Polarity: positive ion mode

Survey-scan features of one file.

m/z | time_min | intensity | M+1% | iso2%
186.954 | 2.44 | 1.9e1 | - | -
138.056 | 2.45 | 3.0e1 | - | -
390.179 | 2.46 | 1.4e1 | - | -
116.075 | 2.49 | 3.1e1 | - | -
452.143 | 2.49 | 2.5e1 | - | -
318.157 | 2.52 | 2.1e1 | - | -
103.060 | 2.55 | 5.3e1 | - | -
149.061 | 2.55 | 4.7e1 | - | -
107.051 | 2.55 | 2.5e1 | - | -
395.107 | 2.58 | 2.5e1 | - | -
434.144 | 2.60 | 6.3e1 | - | -
745.326 | 2.60 | 2.6e1 | - | -
404.127 | 2.64 | 3.5e1 | - | -
111.026 | 2.64 | 1.8e1 | - | -
155.033 | 2.65 | 4.9e1 | - | -
169.050 | 2.65 | 3.2e1 | - | -
120.089 | 2.65 | 2.4e1 | - | -
412.012 | 2.65 | 1.0e1 | - | -
186.959 | 2.66 | 2.4e1 | - | -
370.998 | 2.66 | 2.2e1 | - | -
112.962 | 2.66 | 1.1e1 | - | -
141.963 | 2.68 | 4.8e1 | - | -
182.959 | 2.69 | 1.0e1 | - | -
404.131 | 2.71 | 5.5e1 | - | -
308.081 | 2.71 | 5.4e1 | - | -
166.090 | 2.71 | 1.1e1 | - | -
128.957 | 2.71 | 4.5e1 | - | -
110.023 | 2.71 | 1.1e1 | - | -
158.081 | 2.74 | 1.9e1 | - | -
281.141 | 2.75 | 3.6e1 | - | -
360.192 | 2.76 | 2.1e1 | - | -
158.085 | 2.76 | 1.8e1 | - | -
246.139 | 2.77 | 2.7e1 | - | -
186.955 | 2.77 | 2.4e1 | - | -
143.118 | 2.78 | 1.5e1 | - | -
158.005 | 2.81 | 3.6e1 | - | -
111.021 | 2.86 | 1.9e1 | - | -
234.152 | 2.86 | 1.8e1 | - | -
111.987 | 2.86 | 1.4e1 | - | -
288.184 | 2.89 | 2.3e1 | - | -
344.171 | 2.91 | 1.6e1 | - | -
350.051 | 2.93 | 4.9e1 | - | -
135.104 | 2.93 | 4.7e1 | - | -
243.125 | 2.93 | 4.6e1 | - | -
342.199 | 2.93 | 3.9e1 | - | -
128.956 | 2.94 | 4.6e1 | - | -
111.982 | 2.94 | 1.3e1 | - | -
141.962 | 2.95 | 4.1e1 | - | -
332.198 | 2.96 | 3.3e1 | - | -
461.194 | 3.00 | 1.8e1 | - | -
146.059 | 3.02 | 2.0e1 | - | -
111.987 | 3.02 | 1.4e1 | - | -
112.019 | 3.02 | 1.3e1 | - | -
171.998 | 3.02 | 1.0e1 | - | -
114.982 | 3.03 | 1.0e1 | - | -
276.149 | 3.04 | 1.4e1 | - | -
186.956 | 3.05 | 2.5e1 | - | -
130.015 | 3.05 | 1.9e1 | - | -
141.961 | 3.06 | 3.9e1 | - | -
253.113 | 3.09 | 5.4e1 | - | -
434.146 | 3.09 | 2.4e1 | - | -
186.961 | 3.10 | 2.5e1 | - | -
254.125 | 3.10 | 1.3e1 | - | -
111.024 | 3.10 | 2.2e1 | - | -
130.008 | 3.14 | 1.3e1 | - | -
145.935 | 3.14 | 1.0e1 | - | -
102.017 | 3.15 | 1.3e1 | - | -
110.021 | 3.15 | 1.1e1 | - | -
146.062 | 3.20 | 4.5e1 | - | -
158.006 | 3.20 | 3.4e1 | - | -
130.064 | 3.20 | 1.4e1 | - | -
207.062 | 3.22 | 6.1e1 | - | -
158.082 | 3.22 | 2.1e1 | - | -
165.055 | 3.23 | 2.8e1 | - | -
130.971 | 3.25 | 5.7e1 | - | -
128.958 | 3.25 | 3.8e1 | - | -
396.032 | 3.25 | 1.0e1 | - | -
112.018 | 3.26 | 1.7e1 | - | -
111.984 | 3.26 | 1.5e1 | - | -
130.014 | 3.27 | 1.5e1 | - | -
186.962 | 3.28 | 2.6e1 | - | -
743.139 | 3.29 | 1.1e1 | - | -
374.203 | 3.31 | 2.8e1 | - | -
419.097 | 3.31 | 5.4e1 | - | -
171.064 | 3.31 | 3.6e1 | - | -
141.962 | 3.31 | 3.6e1 | - | -
339.078 | 3.32 | 1.3e1 | - | -
169.051 | 3.33 | 1.7e1 | - | -
130.008 | 3.33 | 1.2e1 | - | -
113.969 | 3.34 | 6.1e1 | - | -
186.958 | 3.34 | 2.8e1 | - | -
743.126 | 3.36 | 1.3e1 | - | -
145.084 | 3.37 | 1.2e1 | - | -
190.049 | 3.38 | 2.9e1 | - | -
114.977 | 3.38 | 1.1e1 | - | -
599.115 | 3.40 | 3.6e1 | - | -
112.963 | 3.40 | 1.0e1 | - | -
552.231 | 3.41 | 1.4e1 | - | -
339.091 | 3.42 | 1.9e1 | - | -
102.014 | 3.42 | 1.2e1 | - | -
